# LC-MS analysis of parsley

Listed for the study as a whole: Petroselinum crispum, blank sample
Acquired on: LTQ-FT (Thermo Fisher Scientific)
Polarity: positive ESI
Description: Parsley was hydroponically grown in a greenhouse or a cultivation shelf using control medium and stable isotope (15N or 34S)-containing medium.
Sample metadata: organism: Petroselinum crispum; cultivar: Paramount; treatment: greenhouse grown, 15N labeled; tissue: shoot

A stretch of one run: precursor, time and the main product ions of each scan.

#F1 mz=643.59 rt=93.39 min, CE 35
251.09 50
313.11 34
337.29 45
341.27 60
401.27 34
408.16 37
510.93 46
527.44 52
597.27 44
625.42 100

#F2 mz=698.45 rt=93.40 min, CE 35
391.62 11
409.49 13
483.57 18
501.50 100
578.66 11
590.52 10
638.41 19
645.40 43
656.49 12
680.14 33

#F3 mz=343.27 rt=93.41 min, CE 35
249.26 4
284.16 5
301.16 4
307.20 6
314.30 5
315.36 6
325.18 100

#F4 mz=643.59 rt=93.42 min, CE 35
297.21 36
353.30 31
397.17 31
429.10 29
513.20 32
569.34 68
583.47 47
585.35 46
611.33 29
625.36 100

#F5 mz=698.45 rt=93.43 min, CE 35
298.42 14
318.25 24
401.40 16
430.74 19
501.39 100
510.17 11
565.59 20
645.41 85
663.08 12
680.21 25

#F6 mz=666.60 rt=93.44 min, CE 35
272.24 18
394.54 16
464.28 15
606.31 19
608.53 37
610.25 18
631.56 20
635.27 20
648.32 100
649.00 21

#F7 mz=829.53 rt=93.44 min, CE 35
313.10 15
503.49 26
569.02 15
590.27 17
644.48 41
689.06 18
725.67 18
747.82 19
770.68 21
798.47 100

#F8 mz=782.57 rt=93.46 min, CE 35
285.46 87
325.63 51
476.53 80
490.94 48
521.45 100
591.09 58
637.86 58
721.58 53
738.74 53
764.40 50

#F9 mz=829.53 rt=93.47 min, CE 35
352.19 13
504.45 12
740.53 12
749.49 13
770.40 12
783.65 10
797.61 62
798.42 100
799.83 14
812.32 22

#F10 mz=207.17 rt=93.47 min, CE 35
95.01 6
107.07 5
118.97 7
122.99 41
132.98 27
147.05 15
149.07 9
151.00 27
161.14 10
189.09 100

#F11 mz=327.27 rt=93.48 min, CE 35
136.99 7
181.09 10
215.17 10
239.05 6
250.99 16
252.88 28
255.00 15
283.19 10
311.14 100
312.16 9

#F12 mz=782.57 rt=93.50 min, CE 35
347.53 37
485.09 47
520.69 88
549.70 43
646.50 49
722.46 65
736.34 34
745.86 47
763.97 100
765.18 42

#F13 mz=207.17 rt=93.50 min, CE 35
95.00 6
108.99 5
119.07 8
122.99 39
133.06 27
147.05 17
149.11 11
151.06 25
161.02 10
189.09 100

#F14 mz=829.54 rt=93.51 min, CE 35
549.23 35
550.39 50
601.84 39
648.59 35
690.02 42
770.21 35
784.09 33
789.10 27
798.42 100
812.04 59

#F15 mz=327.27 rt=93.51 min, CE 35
250.96 8
252.95 15
255.09 13
283.37 5
293.14 7
297.31 4
311.21 100

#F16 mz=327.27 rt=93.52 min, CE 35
130.14 4
249.59 6
250.33 5
269.15 5
282.14 5
292.40 6
310.21 100

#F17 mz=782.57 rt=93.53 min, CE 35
497.41 49
502.40 59
521.39 36
539.26 36
574.02 35
620.67 69
708.11 45
754.56 69
763.76 100
764.85 88

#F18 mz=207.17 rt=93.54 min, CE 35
95.03 5
119.01 7
123.05 43
133.00 29
144.95 5
147.05 16
149.04 12
150.98 26
161.00 11
189.13 100

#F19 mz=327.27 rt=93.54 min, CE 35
185.14 5
187.18 5
251.00 15
252.92 17
255.19 16
269.12 4
297.19 6
311.15 100

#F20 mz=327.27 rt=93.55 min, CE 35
214.19 8
228.26 5
250.19 6
282.11 5
292.22 5
310.19 100

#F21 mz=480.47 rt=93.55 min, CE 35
223.40 26
252.39 34
322.95 35
327.83 28
364.19 24
393.39 32
417.20 53
422.14 42
462.32 100
463.13 66

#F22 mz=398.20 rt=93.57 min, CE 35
135.05 14
231.06 10
247.11 17
323.95 14
337.39 19
340.39 13
362.47 16
379.48 23
380.37 97
381.24 100

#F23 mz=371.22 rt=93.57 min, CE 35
197.08 12
238.93 10
254.98 10
266.97 17
283.15 11
294.97 8
339.46 12
352.40 40
353.29 100
355.11 41

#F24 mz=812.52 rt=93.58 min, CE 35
309.16 44
464.47 56
472.29 86
533.49 60
608.46 100
615.28 43
663.32 45
746.30 39
777.07 73
795.39 91

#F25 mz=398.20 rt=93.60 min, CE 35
135.18 43
243.41 24
257.00 30
281.19 26
308.41 26
339.27 32
353.10 26
379.42 32
380.37 100
381.25 91

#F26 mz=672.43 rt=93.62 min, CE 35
293.01 27
412.30 12
475.36 100
587.20 45
619.31 17
626.29 13
629.30 27
653.67 12
654.51 30
655.27 26

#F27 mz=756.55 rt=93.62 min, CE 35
302.04 19
345.95 25
366.65 24
513.53 34
548.22 18
559.29 100
576.97 52
720.98 35
737.94 20
738.58 23

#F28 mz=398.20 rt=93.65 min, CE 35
135.05 64
173.10 26
221.03 43
247.22 60
300.13 21
367.80 18
378.74 27
379.67 44
380.40 100
381.33 76

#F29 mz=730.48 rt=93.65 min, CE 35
483.21 25
501.47 67
533.12 100
627.69 22
645.36 22
677.34 80
694.70 57
695.42 29
711.42 25
712.25 40

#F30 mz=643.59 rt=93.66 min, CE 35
359.19 20
459.30 52
523.27 26
576.78 25
585.62 20
598.09 31
608.40 41
609.27 91
626.44 100
627.13 34

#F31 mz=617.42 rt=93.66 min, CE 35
221.03 14
243.03 10
387.37 10
391.41 11
431.19 22
525.19 15
529.41 12
555.94 10
598.35 10
599.42 100

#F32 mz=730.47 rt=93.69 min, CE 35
442.28 8
483.12 7
501.51 61
533.54 100
627.71 7
663.36 13
677.40 57
681.06 7
694.86 38
712.42 8

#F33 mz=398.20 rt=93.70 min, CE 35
149.08 27
267.09 45
299.10 29
311.36 47
324.87 40
341.18 37
367.39 25
380.77 100
381.49 94
382.16 35

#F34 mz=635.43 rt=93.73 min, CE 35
435.54 36
493.09 18
503.53 20
521.60 22
561.31 21
575.51 33
577.35 33
599.28 33
603.44 20
617.29 100

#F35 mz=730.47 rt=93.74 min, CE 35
483.44 10
501.41 56
533.44 100
602.51 9
645.31 7
663.43 15
677.41 63
694.08 17
695.07 32
712.43 20

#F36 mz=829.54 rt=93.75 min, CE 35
325.15 17
395.30 15
503.57 32
549.43 15
739.49 14
769.55 21
785.46 18
793.31 18
797.57 100
811.48 12

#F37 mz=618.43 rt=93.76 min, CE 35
221.13 20
225.12 18
233.20 18
251.84 19
255.09 14
414.30 15
490.31 16
581.97 33
582.63 35
600.24 100

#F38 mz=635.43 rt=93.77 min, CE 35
361.28 32
373.56 20
433.20 22
527.46 18
547.39 31
553.20 21
561.42 38
575.54 100
577.44 23
617.14 69

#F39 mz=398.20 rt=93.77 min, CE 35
134.95 13
247.19 22
251.17 16
257.16 16
279.05 15
297.20 20
311.09 11
327.47 12
367.38 11
381.19 100

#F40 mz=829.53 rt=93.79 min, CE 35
350.90 12
459.49 15
479.34 12
493.25 17
549.46 43
563.34 13
783.54 11
794.39 14
797.38 100
811.19 65

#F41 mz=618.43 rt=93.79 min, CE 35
233.29 23
234.55 24
273.25 40
383.20 31
399.29 39
490.32 32
549.26 32
582.16 98
599.93 59
600.60 100

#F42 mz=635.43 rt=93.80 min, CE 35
373.33 33
421.30 39
453.40 32
463.29 34
561.55 61
575.41 40
599.42 100
616.71 31
617.42 88
618.17 48

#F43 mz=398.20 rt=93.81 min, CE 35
135.05 8
149.11 11
251.18 8
265.24 12
267.18 20
299.10 7
324.61 6
353.16 9
381.09 100
390.06 8

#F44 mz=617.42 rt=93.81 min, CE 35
221.14 10
417.30 7
427.39 8
431.30 20
461.30 8
505.38 7
557.48 12
575.59 8
581.34 10
599.45 100

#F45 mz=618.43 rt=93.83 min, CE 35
221.09 18
233.19 22
255.15 18
271.01 22
364.24 16
383.30 22
414.23 32
432.40 19
582.44 84
600.32 100

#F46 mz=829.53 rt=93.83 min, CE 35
483.19 15
579.58 8
613.62 8
667.21 11
697.15 16
699.44 8
769.49 15
797.42 100
810.94 15
811.77 10

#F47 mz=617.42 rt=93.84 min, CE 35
243.27 9
287.04 8
364.62 7
397.19 14
427.49 13
431.33 17
499.37 7
559.09 12
581.35 25
599.51 100

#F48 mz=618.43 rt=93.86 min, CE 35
225.25 20
364.44 29
384.10 47
451.29 27
489.28 18
491.34 26
559.22 18
565.26 27
583.55 81
601.43 100

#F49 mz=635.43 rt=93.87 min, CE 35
323.73 56
378.97 47
464.53 67
548.37 100
559.21 60
576.68 97
599.86 49
600.60 55
618.41 95
619.47 47

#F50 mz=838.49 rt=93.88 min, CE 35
448.44 45
641.39 100
682.40 56
692.32 54
727.50 49
752.64 48
785.47 42
794.23 48
802.11 43
820.54 82

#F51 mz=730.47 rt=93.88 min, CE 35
501.37 38
502.48 100
534.32 67
619.67 21
628.31 22
646.49 13
677.86 21
678.46 70
696.19 50
713.26 39

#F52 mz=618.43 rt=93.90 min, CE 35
233.14 29
260.84 29
285.21 39
291.44 31
444.85 31
565.39 29
568.37 38
583.49 72
601.17 100
601.78 37

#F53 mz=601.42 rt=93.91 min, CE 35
323.00 22
339.26 18
357.02 14
367.18 30
411.16 70
412.08 18
529.36 19
557.50 33
558.36 44
583.49 100

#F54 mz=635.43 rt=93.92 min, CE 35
460.34 35
502.18 19
504.70 27
529.14 25
536.46 23
543.67 34
548.39 32
601.33 46
617.97 100
618.80 59

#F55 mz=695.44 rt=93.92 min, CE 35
477.16 37
478.36 32
543.25 31
563.25 44
623.46 32
635.49 52
639.10 36
645.30 63
677.32 67
678.02 100

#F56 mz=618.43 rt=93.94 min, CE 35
260.35 13
330.33 21
363.41 13
414.50 13
415.27 14
559.64 19
561.46 12
565.64 13
583.35 76
601.41 100

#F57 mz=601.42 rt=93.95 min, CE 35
323.11 35
367.19 21
411.23 100
412.31 16
475.44 31
529.34 26
557.23 25
558.17 55
559.34 12
583.48 67

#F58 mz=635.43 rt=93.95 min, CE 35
386.27 18
410.81 29
490.34 22
506.33 35
538.29 19
576.37 39
601.12 35
606.40 25
617.63 26
618.44 100

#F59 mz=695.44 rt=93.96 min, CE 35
261.23 49
320.57 63
367.11 54
449.41 55
506.92 60
527.44 53
607.43 62
619.53 52
676.70 85
677.44 100

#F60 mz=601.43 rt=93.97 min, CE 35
322.94 23
367.16 22
411.28 100
412.33 17
527.32 14
557.38 24
558.23 54
559.39 17
565.46 16
583.48 62

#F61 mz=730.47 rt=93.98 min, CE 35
484.43 13
502.25 46
533.54 52
534.34 71
628.10 13
664.14 23
678.38 100
694.90 17
695.77 31
713.51 23

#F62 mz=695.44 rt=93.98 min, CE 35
310.76 39
359.17 40
423.28 41
503.61 45
515.12 44
547.39 50
635.30 56
663.43 50
677.52 100
678.58 73

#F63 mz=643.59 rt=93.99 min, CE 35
337.04 17
395.16 22
435.20 22
509.62 25
544.43 30
555.24 28
585.36 29
590.49 18
611.36 30
625.49 100

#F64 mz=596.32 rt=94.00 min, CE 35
301.22 50
302.32 100
376.56 67
463.66 48
533.61 63
536.39 41
560.35 43
577.84 65
578.49 68
579.23 64

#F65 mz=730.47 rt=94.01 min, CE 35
473.30 16
493.08 15
502.26 72
533.61 50
534.43 76
541.36 21
678.22 100
694.85 15
695.78 33
713.39 24

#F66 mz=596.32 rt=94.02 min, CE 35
204.10 25
301.06 29
302.06 43
310.24 33
311.47 45
364.40 21
483.80 24
536.33 22
577.46 33
578.57 100

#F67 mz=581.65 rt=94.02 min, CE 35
296.88 16
305.29 20
349.32 17
373.33 27
407.45 19
439.32 15
507.19 17
545.46 22
563.41 100
564.45 37

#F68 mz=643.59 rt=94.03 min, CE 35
509.33 18
525.30 20
527.48 24
540.33 21
555.62 25
556.46 36
582.76 25
583.49 24
607.76 35
625.42 100

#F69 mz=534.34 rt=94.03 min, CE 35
284.41 44
296.53 49
390.57 49
432.32 52
460.29 71
474.91 42
490.49 62
504.40 52
516.46 100
517.34 58

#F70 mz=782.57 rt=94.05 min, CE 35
271.34 89
348.29 57
391.21 44
465.55 56
505.05 53
528.97 66
628.61 66
747.18 92
764.26 100
765.25 72

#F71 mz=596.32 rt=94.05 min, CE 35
302.20 18
311.65 19
312.52 24
494.28 20
508.21 18
529.38 21
536.37 18
577.32 45
578.53 100
579.23 37

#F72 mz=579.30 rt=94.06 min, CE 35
193.23 32
241.32 33
251.10 33
335.09 41
411.40 30
449.36 28
519.52 85
549.46 34
560.09 30
561.19 100

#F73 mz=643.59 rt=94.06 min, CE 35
255.22 49
349.28 51
409.52 65
425.33 61
437.22 75
583.46 52
608.09 100
612.19 62
624.93 65
625.56 57

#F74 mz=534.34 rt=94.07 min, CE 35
253.08 34
280.10 33
336.34 35
378.06 34
474.50 27
487.24 26
502.04 25
515.70 27
516.54 79
517.35 100

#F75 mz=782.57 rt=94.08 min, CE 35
328.46 41
366.04 39
520.29 100
579.20 45
581.09 51
650.00 35
709.56 32
736.12 45
737.92 42
764.44 76

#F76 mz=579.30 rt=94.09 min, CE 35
191.14 34
323.74 25
333.17 19
393.23 27
503.28 30
505.36 34
519.16 40
533.26 41
560.92 100
561.70 70

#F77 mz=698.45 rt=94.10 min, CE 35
483.56 8
501.44 100
519.68 8
566.29 8
600.16 5
645.27 48
654.53 6
662.74 9
663.40 19
680.89 10

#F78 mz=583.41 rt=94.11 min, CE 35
221.11 12
264.31 10
333.55 10
377.35 10
464.67 10
482.21 9
548.26 10
549.25 16
566.32 100
567.37 34

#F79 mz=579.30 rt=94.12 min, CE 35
191.02 22
279.31 25
397.09 23
449.18 22
491.34 31
505.22 28
519.39 33
533.33 28
560.57 45
561.47 100

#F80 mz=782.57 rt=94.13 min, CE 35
311.09 43
370.47 46
409.37 34
475.21 34
502.31 100
539.59 64
575.07 39
651.43 46
661.26 45
736.17 58

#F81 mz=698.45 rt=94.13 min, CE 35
307.34 5
483.34 7
501.31 100
519.46 8
627.45 7
645.31 53
654.34 7
662.82 20
673.56 6
679.97 20

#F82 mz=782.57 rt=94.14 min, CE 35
403.36 21
405.36 20
441.14 23
465.42 25
621.38 23
653.27 39
683.78 16
723.44 16
765.33 100
766.10 29

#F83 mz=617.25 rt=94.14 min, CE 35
323.28 10
341.26 11
377.27 11
409.25 16
431.28 27
445.42 12
559.44 19
581.50 23
598.74 16
599.46 100

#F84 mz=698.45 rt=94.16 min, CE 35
422.99 11
483.53 13
501.36 100
519.59 7
595.47 7
627.48 19
645.35 65
663.49 9
680.47 20
681.38 10

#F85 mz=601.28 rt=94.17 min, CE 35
255.05 15
323.14 24
367.30 20
411.27 100
529.44 11
541.42 8
557.31 17
558.17 42
582.56 11
583.29 11

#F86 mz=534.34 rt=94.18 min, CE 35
310.36 22
361.51 19
362.22 23
444.94 27
471.41 26
475.44 29
490.69 27
506.65 18
516.47 100
517.53 25

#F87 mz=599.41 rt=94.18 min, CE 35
221.15 14
269.23 11
373.27 11
375.39 10
377.42 15
413.45 12
431.39 27
507.34 11
563.49 24
581.39 100

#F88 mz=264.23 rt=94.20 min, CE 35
205.08 100
246.29 8

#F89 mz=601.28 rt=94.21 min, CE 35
323.13 23
367.16 15
379.29 12
393.25 10
411.19 100
557.56 11
558.25 37
559.36 10
565.31 9
583.37 19

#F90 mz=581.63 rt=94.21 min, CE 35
221.10 11
393.18 9
407.34 11
417.12 14
439.36 25
449.43 9
505.42 12
507.29 18
563.35 100
564.29 20

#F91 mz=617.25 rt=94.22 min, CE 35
221.18 7
377.30 7
427.24 13
431.46 14
439.26 9
516.56 8
559.48 23
581.68 16
598.89 40
599.54 100

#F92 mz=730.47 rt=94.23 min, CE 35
406.29 6
425.46 6
483.25 10
501.48 50
533.28 100
627.17 10
645.26 17
663.43 10
677.38 92
694.93 39

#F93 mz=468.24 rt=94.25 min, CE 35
193.21 27
326.27 26
350.62 18
374.44 18
408.85 41
414.63 19
421.96 17
449.19 37
450.28 100
468.42 28

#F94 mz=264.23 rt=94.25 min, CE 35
149.13 5
205.16 100
246.28 7

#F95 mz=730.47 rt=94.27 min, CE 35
307.34 8
501.41 79
533.46 100
627.41 12
643.48 8
663.32 13
677.39 90
694.23 10
695.04 51
711.97 10

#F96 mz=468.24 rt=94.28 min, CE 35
305.26 37
366.53 44
369.03 45
372.80 42
410.34 56
439.29 48
449.36 80
450.48 100
451.23 36
453.24 67

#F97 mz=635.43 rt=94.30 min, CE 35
349.29 13
433.43 15
491.31 23
505.42 16
517.34 12
575.32 46
577.34 23
599.57 35
617.36 100
618.33 21

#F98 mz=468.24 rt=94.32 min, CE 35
161.00 43
165.06 48
270.76 43
280.44 49
305.26 86
321.36 41
408.29 55
432.57 43
449.34 88
450.36 100

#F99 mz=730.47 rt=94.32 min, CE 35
399.31 7
483.54 18
501.41 81
533.45 100
645.41 7
652.87 10
663.36 10
677.32 65
695.04 43
712.50 8

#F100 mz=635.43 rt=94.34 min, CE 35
405.27 25
415.36 20
443.90 31
460.43 28
475.61 25
531.47 26
547.31 23
575.30 39
599.16 53
617.45 100

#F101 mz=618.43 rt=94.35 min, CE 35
223.22 11
225.03 13
233.13 15
255.17 11
365.33 12
383.26 27
399.37 13
476.19 13
582.28 46
600.36 100

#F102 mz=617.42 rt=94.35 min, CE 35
355.24 9
367.18 8
377.33 11
391.18 10
427.31 9
431.42 28
559.48 15
575.66 10
581.34 7
599.38 100

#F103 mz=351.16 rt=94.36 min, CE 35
176.99 46
191.00 100
192.96 17
217.04 5
229.00 38
323.18 16
333.30 17

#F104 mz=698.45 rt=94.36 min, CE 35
484.48 12
501.64 65
502.44 100
569.20 31
586.55 11
645.28 15
646.33 69
663.62 19
664.37 18
681.06 21

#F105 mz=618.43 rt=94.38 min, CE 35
209.19 25
211.02 18
221.02 31
225.17 17
255.21 19
383.22 17
414.41 17
490.31 26
582.43 96
600.24 100

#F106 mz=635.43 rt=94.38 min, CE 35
349.28 38
481.50 42
546.89 61
561.12 81
575.33 62
589.51 78
599.27 98
616.68 43
617.34 100
617.97 85

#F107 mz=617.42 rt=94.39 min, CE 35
180.90 8
313.19 9
355.23 10
377.46 9
391.28 13
431.24 27
559.15 11
575.50 8
581.41 16
599.41 100

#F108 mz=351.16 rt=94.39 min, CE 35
177.01 44
190.97 100
193.07 20
229.03 37
323.28 16
333.34 13

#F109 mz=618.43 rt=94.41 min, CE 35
221.15 11
322.41 11
383.08 14
414.13 14
490.41 17
560.56 15
567.51 12
581.90 14
582.52 100
600.41 92

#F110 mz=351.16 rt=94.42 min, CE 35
177.11 42
190.99 100
193.05 16
229.02 35
323.23 15
333.31 13

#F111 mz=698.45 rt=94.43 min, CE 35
501.40 34
502.49 81
511.23 5
515.34 5
553.51 4
646.41 100
664.40 8
680.56 4
681.39 5

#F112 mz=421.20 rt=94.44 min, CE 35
163.04 13
200.94 14
233.12 15
245.06 53
247.14 24
260.96 15
299.18 25
319.11 15
337.21 25
403.25 100

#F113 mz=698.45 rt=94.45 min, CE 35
375.24 5
484.52 5
501.29 19
502.41 100
639.55 9
645.39 10
646.38 83
663.51 11
664.33 10
681.36 13

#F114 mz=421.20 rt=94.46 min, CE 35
177.13 17
201.16 16
219.09 11
233.17 11
245.07 57
247.19 22
299.10 24
319.21 14
337.16 17
403.18 100

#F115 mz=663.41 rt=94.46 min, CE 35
333.19 13
341.28 8
487.40 12
501.33 37
503.40 17
551.36 15
589.35 19
603.11 15
627.38 20
645.26 100

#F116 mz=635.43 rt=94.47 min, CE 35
263.26 18
323.32 23
328.99 22
341.06 49
439.20 68
528.85 100
576.31 20
617.99 44
618.65 63
619.32 26

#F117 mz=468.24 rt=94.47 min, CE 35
199.15 17
266.98 16
297.14 16
305.00 36
305.60 41
327.12 16
353.16 20
411.35 26
423.04 17
451.13 100

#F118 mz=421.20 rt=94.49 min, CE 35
177.06 18
229.14 13
232.98 16
245.13 51
247.17 25
261.17 11
299.11 27
319.12 13
337.17 26
403.19 100
